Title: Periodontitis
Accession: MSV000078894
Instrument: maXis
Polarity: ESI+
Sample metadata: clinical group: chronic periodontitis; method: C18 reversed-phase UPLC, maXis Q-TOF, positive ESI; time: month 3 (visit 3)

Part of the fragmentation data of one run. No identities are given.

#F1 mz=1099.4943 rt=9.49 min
# Ion m/z;Relative
574.1269;0.01
573.3949;0.01
573.2360;0.02
572.2292;0.03
571.2315;0.20
570.2346;0.38
570.0676;0.01
569.6489;0.01
569.2292;1.00
569.1473;0.01

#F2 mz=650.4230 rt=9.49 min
# Ion m/z;Relative
650.4230;1.00
648.8896;0.10
648.4646;0.10
647.9250;0.11
554.2578;0.40
553.3542;0.09
553.2557;0.81
534.8568;0.11
122.0976;0.21
118.1266;0.20

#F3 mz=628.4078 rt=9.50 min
# Ion m/z;Relative
628.4080;1.00
625.8966;0.06
617.3871;0.08
582.7686;0.07
553.2668;0.10
492.9037;0.05
424.9052;0.05
415.0047;0.07
177.1171;0.08

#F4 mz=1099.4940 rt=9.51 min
# Ion m/z;Relative
573.2392;0.01
572.2317;0.06
571.2302;0.14
570.2323;0.38
569.2302;1.00

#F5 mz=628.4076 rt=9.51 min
# Ion m/z;Relative
628.4091;1.00
625.9233;0.09
560.8613;0.05
554.2340;0.05
553.2530;0.08

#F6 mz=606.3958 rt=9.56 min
# Ion m/z;Relative
606.3933;1.00
604.4014;0.04
603.4147;0.03
603.3768;0.02
523.7609;0.03
515.9349;0.03
338.9251;0.03
323.1986;0.02
237.1041;0.03
119.0809;0.02

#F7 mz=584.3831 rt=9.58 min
# Ion m/z;Relative
584.3813;1.00
581.4052;0.05
539.3052;0.04
525.7656;0.04
492.8151;0.05

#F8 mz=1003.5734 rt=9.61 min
# Ion m/z;Relative
1003.5745;0.13
828.4393;0.03
677.2905;0.04
661.2909;0.13
660.2905;0.32
659.2871;1.00
658.1517;0.03
369.2799;0.04
368.1754;0.03
367.2811;0.19

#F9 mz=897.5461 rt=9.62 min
# Ion m/z;Relative
739.2535;0.04
724.2794;0.07
660.2967;0.04
659.2841;0.12
584.3822;0.05
555.2704;0.07
554.2602;0.43
553.4224;0.03
553.2548;1.00
265.0211;0.04

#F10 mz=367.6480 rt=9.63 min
# Ion m/z;Relative
365.1455;1.00
300.9383;0.44
295.1909;0.41
147.1135;0.41

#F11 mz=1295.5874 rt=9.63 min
# Ion m/z;Relative
1295.5785;0.23
977.9742;0.03
977.9233;0.02
977.4379;0.04
677.2929;0.02
662.2957;0.02
661.2896;0.14
660.2914;0.51
659.4517;0.02
659.2859;1.00

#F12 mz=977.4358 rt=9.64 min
# Ion m/z;Relative
977.4313;0.25
931.4912;0.06
662.2962;0.05
661.2857;0.12
660.3819;0.04
660.2905;0.54
659.7937;0.06
659.2861;1.00
637.3119;0.05
339.2817;0.05

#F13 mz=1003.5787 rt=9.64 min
# Ion m/z;Relative
1003.5789;0.08
739.2826;0.04
721.2583;0.03
661.2943;0.11
660.2864;0.40
659.7808;0.03
659.2871;1.00
368.2794;0.05
367.2805;0.10
226.9537;0.03

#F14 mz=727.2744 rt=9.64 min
# Ion m/z;Relative
727.2717;1.00
683.2647;0.05
665.2937;0.05
661.2891;0.07
660.2946;0.32
659.6313;0.05
659.2866;0.81
635.3578;0.06
604.0039;0.05
402.2009;0.05

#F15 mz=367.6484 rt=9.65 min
# Ion m/z;Relative
365.1488;0.23
347.1346;0.29
337.2016;0.17
322.2406;0.23
314.0566;0.28
230.0922;0.29
189.1616;0.21
160.1144;0.29
148.1184;0.26
147.1155;1.00

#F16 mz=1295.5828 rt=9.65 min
# Ion m/z;Relative
1295.5729;0.22
977.9550;0.04
977.4208;0.04
677.2904;0.04
663.2935;0.03
662.3043;0.02
661.2938;0.11
661.1952;0.03
660.2864;0.55
659.2861;1.00

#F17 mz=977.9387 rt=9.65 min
# Ion m/z;Relative
975.9431;0.05
779.2739;0.06
678.3073;0.05
662.2887;0.05
661.2903;0.10
660.2935;0.33
659.2825;1.00
637.2971;0.12
341.2613;0.05
339.2916;0.05

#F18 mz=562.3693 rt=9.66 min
# Ion m/z;Relative
562.3636;1.00
559.8495;0.05
559.3687;0.05
552.0361;0.07
519.7679;0.08
519.2314;0.05
518.7817;0.07
459.2051;0.04
383.8459;0.06
147.1170;0.05

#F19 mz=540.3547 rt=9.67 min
# Ion m/z;Relative
540.3555;1.00
537.3463;0.06
510.8175;0.05
508.4964;0.05
489.4885;0.04
453.2150;0.05
448.8521;0.04
303.2792;0.05
199.1271;0.05
145.0753;0.05

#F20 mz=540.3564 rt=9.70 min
# Ion m/z;Relative
540.3584;1.00
531.7250;0.04
504.0977;0.04
500.9993;0.04
499.0830;0.05
498.5038;0.07
480.4886;0.04
456.5147;0.04
392.7855;0.04
135.8238;0.04

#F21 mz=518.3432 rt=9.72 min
# Ion m/z;Relative
518.3425;1.00
516.7891;0.05
516.3566;0.08
515.3796;0.07
507.4905;0.05
498.4874;0.06
480.2609;0.05
442.8423;0.05
408.8066;0.04
322.8541;0.05

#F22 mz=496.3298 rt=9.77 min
# Ion m/z;Relative
496.3276;1.00
494.6762;0.07
494.5696;0.37
494.3445;0.07
451.2379;0.04
417.2725;0.07
362.8547;0.05
245.2670;0.07
226.9446;0.04

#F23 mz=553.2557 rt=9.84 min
# Ion m/z;Relative
553.2552;1.00
422.3512;0.11
413.3494;0.15
404.8502;0.10
331.2141;0.27
314.2071;0.10
313.2044;0.31
301.2109;0.34
295.1921;0.18
257.2462;0.11

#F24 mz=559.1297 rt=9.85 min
# Ion m/z;Relative
559.1356;0.62
556.2587;0.05
545.3003;0.09
515.3026;0.07
513.1046;0.05
436.9277;0.09
303.2151;0.06
302.2144;0.22
301.2113;1.00

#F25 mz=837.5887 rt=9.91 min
# Ion m/z;Relative
837.5885;1.00
654.6094;0.04
612.7601;0.07
553.2589;0.06
301.2124;0.08
288.9345;0.07
184.0859;0.08
146.9839;0.06

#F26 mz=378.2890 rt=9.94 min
# Ion m/z;Relative
378.2906;1.00
360.2487;0.08
341.2348;0.25
331.2135;0.08
323.2287;0.13
295.1923;0.14
245.1585;0.38
223.0474;0.20
131.0028;0.14
112.0290;0.30

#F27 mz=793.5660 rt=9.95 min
# Ion m/z;Relative
793.5592;1.00
790.6357;0.05
790.5612;0.09
437.1891;0.05
415.2773;0.07
397.2630;0.09
381.2867;0.10
359.2412;0.14
323.2174;0.05
184.0705;0.06

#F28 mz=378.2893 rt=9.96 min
# Ion m/z;Relative
378.2879;1.00
359.2443;0.24
341.2369;0.20
323.2224;0.09
245.1584;0.14
223.0499;0.21
149.0111;0.15
131.0010;0.16
121.0351;0.10
112.0290;0.53

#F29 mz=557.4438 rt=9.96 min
# Ion m/z;Relative
557.4445;0.37
415.2632;0.11
380.2886;0.10
379.2885;0.21
378.7927;0.29
378.2888;1.00
341.2420;0.19
245.1573;0.24
223.0503;0.23
112.0283;0.13

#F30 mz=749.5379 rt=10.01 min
# Ion m/z;Relative
749.5326;1.00
710.3932;0.06
709.3690;0.05
606.5635;0.08
605.5616;0.07
389.2100;0.08
381.2960;0.08
344.9785;0.07
327.2572;0.09
184.0735;0.08

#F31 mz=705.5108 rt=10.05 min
# Ion m/z;Relative
705.5156;1.00
590.4459;0.05
566.8820;0.05
528.2203;0.04
478.3285;0.04
474.2965;0.05
392.8546;0.05
320.9050;0.05
226.9495;0.04
140.9609;0.07

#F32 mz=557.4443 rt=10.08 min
# Ion m/z;Relative
557.4438;0.63
415.2756;0.16
379.2878;0.13
378.7902;0.48
378.2891;1.00
341.2347;0.10
323.2284;0.12
245.1587;0.28
223.0456;0.17
112.0294;0.15

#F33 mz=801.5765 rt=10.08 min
# Ion m/z;Relative
801.5697;0.45
756.5749;0.25
755.5710;0.40
443.2659;0.92
415.2703;0.29
381.2990;0.21
360.2469;0.26
359.2446;0.71
341.2365;1.00
323.2259;0.65

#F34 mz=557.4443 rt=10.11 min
# Ion m/z;Relative
557.4454;0.64
416.2791;0.09
415.2768;0.17
379.2945;0.09
378.7910;0.49
378.2882;1.00
359.2488;0.09
245.1588;0.30
223.0452;0.19
112.0290;0.09

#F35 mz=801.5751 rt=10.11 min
# Ion m/z;Relative
801.5731;0.35
756.5673;0.27
755.5722;0.39
444.2717;0.38
443.2678;1.00
415.2738;0.21
397.2614;0.25
359.2468;0.57
341.2350;0.92
323.2249;0.65

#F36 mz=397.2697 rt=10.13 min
# Ion m/z;Relative
379.2955;0.13
378.7906;0.63
378.2903;1.00
359.2473;0.14
341.3135;0.07
341.2337;0.15
324.2265;0.06
323.2240;0.15
130.9988;0.08
112.0288;0.12

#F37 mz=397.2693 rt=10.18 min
# Ion m/z;Relative
387.2948;0.10
379.2959;0.16
378.7908;0.53
378.2893;1.00
359.2506;0.11
341.2366;0.11
245.1649;0.08
149.0101;0.09
132.0082;0.08
131.0005;0.19

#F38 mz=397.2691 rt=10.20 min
# Ion m/z;Relative
380.2787;0.07
379.2926;0.08
378.7912;0.57
378.4266;0.10
378.2899;1.00
359.2448;0.17
341.2304;0.18
323.2285;0.12
149.0166;0.09
112.0283;0.05

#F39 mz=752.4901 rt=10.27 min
# Ion m/z;Relative
752.4910;1.00
749.5457;0.11
749.5115;0.10
711.3623;0.08
710.3976;0.08
709.3776;0.14
562.6896;0.08
397.2446;0.08
381.2971;0.10
184.0752;0.12

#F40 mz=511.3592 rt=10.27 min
# Ion m/z;Relative
511.3597;1.00
509.6629;0.39
509.5875;0.12
509.3213;0.52
508.5841;0.22
499.9621;0.08
466.2450;0.09
465.2457;0.14
381.2978;0.09
211.0586;0.08

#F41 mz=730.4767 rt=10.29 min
# Ion m/z;Relative
730.4755;1.00
728.5172;0.06
678.3495;0.05
549.4468;0.08
417.3183;0.05
404.4659;0.05
381.3053;0.05
370.8681;0.05
370.3173;0.05
184.0755;0.12

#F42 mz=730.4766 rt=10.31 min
# Ion m/z;Relative
730.4724;1.00
728.4516;0.04
728.0169;0.04
727.6082;0.02
711.4947;0.03
381.3156;0.06
338.2448;0.03
300.8902;0.03
226.9509;0.04
184.0748;0.07

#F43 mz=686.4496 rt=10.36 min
# Ion m/z;Relative
686.4494;1.00
684.4161;0.06
684.3672;0.05
683.4320;0.05
641.2570;0.06
564.5198;0.05
546.4815;0.07
226.9606;0.05
220.9484;0.06
155.0991;0.06

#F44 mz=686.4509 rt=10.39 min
# Ion m/z;Relative
686.4486;1.00
684.4096;0.01
684.2454;0.02
683.4106;0.02
657.9338;0.02
649.8308;0.02
546.4800;0.02
545.5001;0.02
325.2632;0.02
312.7012;0.02

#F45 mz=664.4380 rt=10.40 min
# Ion m/z;Relative
664.4365;1.00
662.4080;0.08
661.9561;0.09
661.4664;0.10
645.0187;0.07
595.3162;0.07
525.4960;0.05
524.4948;0.19
218.9456;0.07
205.0889;0.07

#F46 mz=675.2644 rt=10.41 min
# Ion m/z;Relative
675.2610;1.00
673.4163;0.10
672.9283;0.10
672.4247;0.11
642.4001;0.09
599.7740;0.09
497.7584;0.08
408.1474;0.13
407.1392;0.85
319.2465;0.08

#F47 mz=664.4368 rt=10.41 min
# Ion m/z;Relative
664.4360;1.00
661.9514;0.02
661.4903;0.03
525.5082;0.03
524.4948;0.09
522.5100;0.03
522.4691;0.04
423.3353;0.03

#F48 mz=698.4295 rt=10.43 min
# Ion m/z;Relative
694.4407;0.09
666.4600;0.10
665.9460;0.18
665.4353;0.58
664.9376;0.74
664.4331;1.00
566.8990;0.10
560.8613;0.10
288.9181;0.09
226.9519;0.08

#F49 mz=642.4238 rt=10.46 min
# Ion m/z;Relative
642.4234;1.00
639.4025;0.02
614.3304;0.01
598.9700;0.01
577.3741;0.01
530.8173;0.01
458.8333;0.02
234.9049;0.02
195.0398;0.01
177.1073;0.01

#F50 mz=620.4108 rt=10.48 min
# Ion m/z;Relative
620.4117;1.00
618.4199;0.05
617.4339;0.06
226.9588;0.04
220.9329;0.03

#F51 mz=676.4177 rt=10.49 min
# Ion m/z;Relative
674.4377;0.05
644.4410;0.07
643.9274;0.06
643.4305;0.29
642.9252;0.44
642.4247;1.00
600.2668;0.08
594.8174;0.09
407.1386;0.06
353.2916;0.05

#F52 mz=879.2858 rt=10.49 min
# Ion m/z;Relative
475.0970;0.15
474.1096;0.15
473.1027;0.84
472.1082;0.37
471.1052;1.00
286.0374;0.08
174.1114;0.05
172.1148;0.27
146.9876;0.05
116.0545;0.06

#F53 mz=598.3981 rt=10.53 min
# Ion m/z;Relative
598.3962;1.00
596.6053;0.05
596.2925;0.03
595.3629;0.04
458.7900;0.04
276.1460;0.04
226.9509;0.06
158.9652;0.06

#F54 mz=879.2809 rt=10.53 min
# Ion m/z;Relative
475.0997;0.10
474.1054;0.13
473.1012;0.53
472.1087;0.19
471.1043;1.00
287.0396;0.05
286.0399;0.05
173.1189;0.07
172.1162;0.21
128.1423;0.07

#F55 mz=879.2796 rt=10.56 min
# Ion m/z;Relative
876.5840;0.08
809.6085;0.07
808.5866;0.11
605.5839;0.08
474.1067;0.17
473.1043;0.80
472.1069;0.14
471.1031;1.00
172.1160;0.24
116.0512;0.10

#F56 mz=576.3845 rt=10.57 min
# Ion m/z;Relative
576.3841;1.00
574.4055;0.02
557.3293;0.02
533.2419;0.03
342.8797;0.02
306.8964;0.02
259.1393;0.03
177.1111;0.02
172.1171;0.02

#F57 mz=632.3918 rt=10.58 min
# Ion m/z;Relative
623.7674;0.10
599.9050;0.11
599.3979;0.41
598.8950;0.52
598.4015;1.00
461.3879;0.08
430.9079;0.11
424.9154;0.08
362.9261;0.11
226.9519;0.08

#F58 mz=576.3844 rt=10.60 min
# Ion m/z;Relative
576.3849;1.00
574.6618;0.01
574.4360;0.01
573.8937;0.01
573.4333;0.02
573.3824;0.01
528.8378;0.01
444.8790;0.01
436.4422;0.01
330.8852;0.01

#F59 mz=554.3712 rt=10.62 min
# Ion m/z;Relative
554.3697;1.00
552.6461;0.03
551.8915;0.02
543.9021;0.03
330.8923;0.02
240.9123;0.02
226.9593;0.02
177.1245;0.03

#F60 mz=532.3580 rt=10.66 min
# Ion m/z;Relative
532.3602;1.00
529.4141;0.14
521.8752;0.05
499.8466;0.07
465.2124;0.09
330.2519;0.08
199.1268;0.09

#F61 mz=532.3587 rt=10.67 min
# Ion m/z;Relative
532.3576;1.00
530.3807;0.04
529.4095;0.02
520.5124;0.03
494.0907;0.02
467.2343;0.03
370.8361;0.03
329.2413;0.10
115.0884;0.04

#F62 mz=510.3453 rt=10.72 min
# Ion m/z;Relative
510.3458;1.00
508.5842;0.17
507.8454;0.04
501.3823;0.04
467.3496;0.04
243.1508;0.04
221.1292;0.06
191.1271;0.03
134.1027;0.04
102.0706;0.04

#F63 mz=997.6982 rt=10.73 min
# Ion m/z;Relative
997.7001;1.00
995.6150;0.07
329.2512;0.05

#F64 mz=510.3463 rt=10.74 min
# Ion m/z;Relative
510.3439;1.00
508.5809;0.12
508.3366;0.02
507.3195;0.01
499.3717;0.02
403.3830;0.02
373.2068;0.02
253.1116;0.02
166.0879;0.02
133.0866;0.03

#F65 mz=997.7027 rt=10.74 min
# Ion m/z;Relative
997.7035;1.00
659.2706;0.05

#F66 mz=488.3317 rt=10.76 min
# Ion m/z;Relative
488.3315;1.00
444.8871;0.05
398.8740;0.06
376.8985;0.04
354.9035;0.04
351.6926;0.06
323.2336;0.03
240.9207;0.03
226.9530;0.04
222.9066;0.05

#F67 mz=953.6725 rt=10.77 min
# Ion m/z;Relative
953.6710;1.00
861.1844;0.07
712.6729;0.06
591.4855;0.06
386.2265;0.07

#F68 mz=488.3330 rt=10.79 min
# Ion m/z;Relative
488.3320;1.00
477.8661;0.02
398.8772;0.03
328.6512;0.03
312.8835;0.02
288.9336;0.03
226.9608;0.03
222.9178;0.02
172.1158;0.03
158.9643;0.03

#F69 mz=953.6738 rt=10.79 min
# Ion m/z;Relative
953.6772;1.00
953.3395;0.04

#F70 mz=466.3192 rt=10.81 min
# Ion m/z;Relative
466.3166;1.00
463.3093;0.04
463.2756;0.03
397.2330;0.04
329.2375;0.03
265.9645;0.03
129.9845;0.05

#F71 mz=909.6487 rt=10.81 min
# Ion m/z;Relative
909.6480;1.00
840.4188;0.06
795.6874;0.06
634.8751;0.05
588.8295;0.05
226.9561;0.08

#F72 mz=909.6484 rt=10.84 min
# Ion m/z;Relative
909.6484;1.00
905.6460;0.02
823.7415;0.03
728.7662;0.02
550.8104;0.02
480.8216;0.02
283.0210;0.05
226.9574;0.05

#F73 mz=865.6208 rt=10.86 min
# Ion m/z;Relative
865.6136;1.00
824.5776;0.03
776.7248;0.02
603.5469;0.05
412.8354;0.03
226.9509;0.03
146.9809;0.03

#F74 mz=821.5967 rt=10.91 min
# Ion m/z;Relative
821.5994;1.00
819.5552;0.02
819.0746;0.04
775.0999;0.03
772.0245;0.03
726.7628;0.03
551.8416;0.02
184.0833;0.02

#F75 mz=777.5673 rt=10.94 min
# Ion m/z;Relative
777.5659;1.00
666.7435;0.08
432.8676;0.07
410.8778;0.08
393.2997;0.06
216.9269;0.06
146.9754;0.05
126.0092;0.08

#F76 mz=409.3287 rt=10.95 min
# Ion m/z;Relative
409.3280;1.00
408.2034;0.06

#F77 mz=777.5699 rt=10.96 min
# Ion m/z;Relative
777.5690;1.00
605.5273;0.03
413.2662;0.04
393.2952;0.06
390.8502;0.04

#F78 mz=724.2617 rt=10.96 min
# Ion m/z;Relative
724.2599;0.39
687.2358;0.04
686.2407;0.18
685.2285;0.36
684.2335;0.27
683.2299;1.00
667.2064;0.03
629.1502;0.03
627.1728;0.04
161.1299;0.03

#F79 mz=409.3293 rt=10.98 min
# Ion m/z;Relative
409.3300;1.00
407.3267;0.02
375.2065;0.03
301.1528;0.02

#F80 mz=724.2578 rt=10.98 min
# Ion m/z;Relative
724.2569;0.25
687.2308;0.05
686.2318;0.15
685.2292;0.42
684.2333;0.29
683.2303;1.00
669.1971;0.07
668.1991;0.05
667.1976;0.13
627.1666;0.07

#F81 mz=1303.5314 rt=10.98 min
# Ion m/z;Relative
1303.5328;1.00
701.2264;0.05
687.2480;0.06
686.2265;0.27
685.2278;0.81
684.2338;0.47
683.2301;0.99
644.3141;0.06
643.2831;0.06
627.1630;0.05

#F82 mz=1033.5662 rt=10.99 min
# Ion m/z;Relative
1033.5659;0.13
646.2996;0.05
645.2949;0.16
644.5131;0.05
644.2980;0.56
643.3882;0.06
643.2902;1.00
414.2700;0.23
413.2658;0.81
409.3260;0.09

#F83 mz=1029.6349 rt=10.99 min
# Ion m/z;Relative
1029.6288;0.06
662.2988;0.04
661.3003;0.04
645.2948;0.06
644.2943;0.42
643.2913;1.00
415.2600;0.03
414.2708;0.18
413.2660;0.51
301.1423;0.03

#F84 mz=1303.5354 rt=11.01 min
# Ion m/z;Relative
1303.5323;0.66
687.2363;0.07
686.2375;0.22
685.5526;0.05
685.2326;0.51
684.2336;0.40
683.2301;1.00
682.7955;0.08
643.2936;0.06

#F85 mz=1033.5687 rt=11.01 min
# Ion m/z;Relative
682.2500;0.08
645.2959;0.17
644.2960;0.62
643.2916;0.95
415.2909;0.09
415.2574;0.11
414.2722;0.20
413.2692;1.00
362.9297;0.09
226.9449;0.15

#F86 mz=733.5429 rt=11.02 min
# Ion m/z;Relative
733.5419;1.00
731.4156;0.03
729.5190;0.03
671.7151;0.04
644.2610;0.03
465.2089;0.03
393.2967;0.03

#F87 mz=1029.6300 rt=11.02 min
# Ion m/z;Relative
1029.6199;0.08
646.2991;0.05
645.3043;0.10
644.2995;0.35
643.2908;1.00
430.9072;0.05
415.2780;0.04
414.2640;0.06
413.2636;0.55
302.1438;0.07

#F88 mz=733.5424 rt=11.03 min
# Ion m/z;Relative
733.5430;1.00
730.6601;0.03
683.2734;0.03
643.2845;0.05
538.9295;0.03
487.2375;0.03
382.2924;0.02
265.9575;0.03
226.9470;0.05
184.0733;0.03

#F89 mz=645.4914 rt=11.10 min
# Ion m/z;Relative
645.4871;1.00
643.2980;0.17
642.4557;0.05
534.8487;0.03
378.8325;0.05
330.8790;0.03

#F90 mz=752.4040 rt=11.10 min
# Ion m/z;Relative
749.5140;0.11
713.3753;0.13
712.3860;0.21
711.3753;0.47
710.3802;0.56
709.3790;1.00
693.3586;0.13
414.2643;0.09
413.2695;0.11
226.9448;0.12

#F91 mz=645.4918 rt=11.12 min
# Ion m/z;Relative
645.4902;1.00
643.4530;0.02
643.2816;0.10
643.1384;0.02
519.3401;0.02
422.8273;0.03
408.3376;0.03
308.9096;0.02
280.9079;0.03
240.9327;0.03

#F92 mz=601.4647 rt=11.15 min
# Ion m/z;Relative
601.4626;1.00
598.9263;0.04
469.9320;0.04
309.8924;0.04

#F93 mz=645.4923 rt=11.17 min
# Ion m/z;Relative
645.4893;1.00
643.5754;0.09
643.4006;0.06
642.4285;0.09
534.8457;0.05
226.9469;0.09
172.1103;0.10
158.9669;0.09

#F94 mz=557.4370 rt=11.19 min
# Ion m/z;Relative
557.4359;1.00
554.3788;0.11
444.8808;0.06
398.8702;0.10
354.8938;0.08
312.8670;0.07
288.9233;0.07
240.9150;0.12
222.9038;0.08
216.9251;0.06

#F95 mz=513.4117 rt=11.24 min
# Ion m/z;Relative
513.4131;1.00
511.2990;0.06
510.3340;0.05
487.3846;0.05
472.1135;0.04
420.7811;0.07
242.9352;0.04
226.9566;0.14

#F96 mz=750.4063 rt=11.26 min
# Ion m/z;Relative
713.3782;0.05
712.3862;0.26
711.3781;0.43
710.4808;0.04
710.3810;0.51
709.3788;1.00
694.3724;0.07
693.3383;0.05
653.3105;0.04
606.5397;0.06

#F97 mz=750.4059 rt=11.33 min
# Ion m/z;Relative
713.3763;0.08
712.3804;0.19
711.3781;0.48
710.3799;0.44
709.3774;1.00
695.3251;0.05
694.3408;0.07
693.3345;0.06
654.3324;0.03
419.1949;0.03

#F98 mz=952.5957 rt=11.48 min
# Ion m/z;Relative
887.6144;0.12
886.6117;0.41
885.6142;0.39
884.5974;1.00
751.5400;0.16
723.7432;0.17
654.1841;0.19
519.7781;0.19

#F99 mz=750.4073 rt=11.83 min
# Ion m/z;Relative
747.6066;0.03
713.3885;0.03
712.3815;0.18
711.3792;0.51
710.3809;0.51
709.3784;1.00
693.3536;0.04
653.3240;0.03
345.2112;0.03
226.9499;0.03

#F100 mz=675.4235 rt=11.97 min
# Ion m/z;Relative
675.4245;1.00
652.7479;0.03
629.3258;0.03
541.3413;0.04
503.5287;0.03
469.9151;0.03
401.9315;0.04
265.9670;0.03
263.1280;0.03
226.9527;0.07

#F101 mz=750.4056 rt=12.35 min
# Ion m/z;Relative
713.3729;0.09
712.3881;0.21
711.3782;0.43
710.3845;0.44
709.3779;1.00
707.4130;0.08
617.5117;0.11
546.8148;0.13
401.9325;0.10
315.0550;0.07

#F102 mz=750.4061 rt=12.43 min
# Ion m/z;Relative
719.0206;0.08
712.3815;0.23
711.3785;0.58
710.3879;0.39
709.3823;1.00
686.4416;0.09
685.4595;0.08
618.5257;0.09
352.8909;0.10
158.9639;0.13

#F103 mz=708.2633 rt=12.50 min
# Ion m/z;Relative
708.2644;0.49
670.2351;0.16
669.2302;0.44
668.7360;0.13
668.2337;0.53
667.7336;0.29
667.2346;1.00
653.2018;0.16
651.2029;0.32
611.1813;0.13

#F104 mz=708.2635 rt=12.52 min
# Ion m/z;Relative
708.2614;0.47
671.2271;0.10
670.2339;0.24
669.2347;0.68
668.7383;0.24
668.2375;0.75
667.7380;0.25
667.2365;1.00
653.2048;0.18
651.2061;0.26

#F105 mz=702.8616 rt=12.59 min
# Ion m/z;Relative
667.2369;0.48
651.1989;0.15
611.1912;0.08
498.8959;0.14
430.9134;0.32
362.9250;0.15
333.0695;0.08
299.0287;0.08
226.9513;1.00
158.9647;0.21

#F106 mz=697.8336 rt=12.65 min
# Ion m/z;Relative
695.5598;0.08
634.8755;0.08
566.8869;0.19
498.9016;0.23
430.9108;0.31
362.9222;0.19
230.9283;0.07
226.9509;1.00
158.9638;0.24
129.9890;0.07
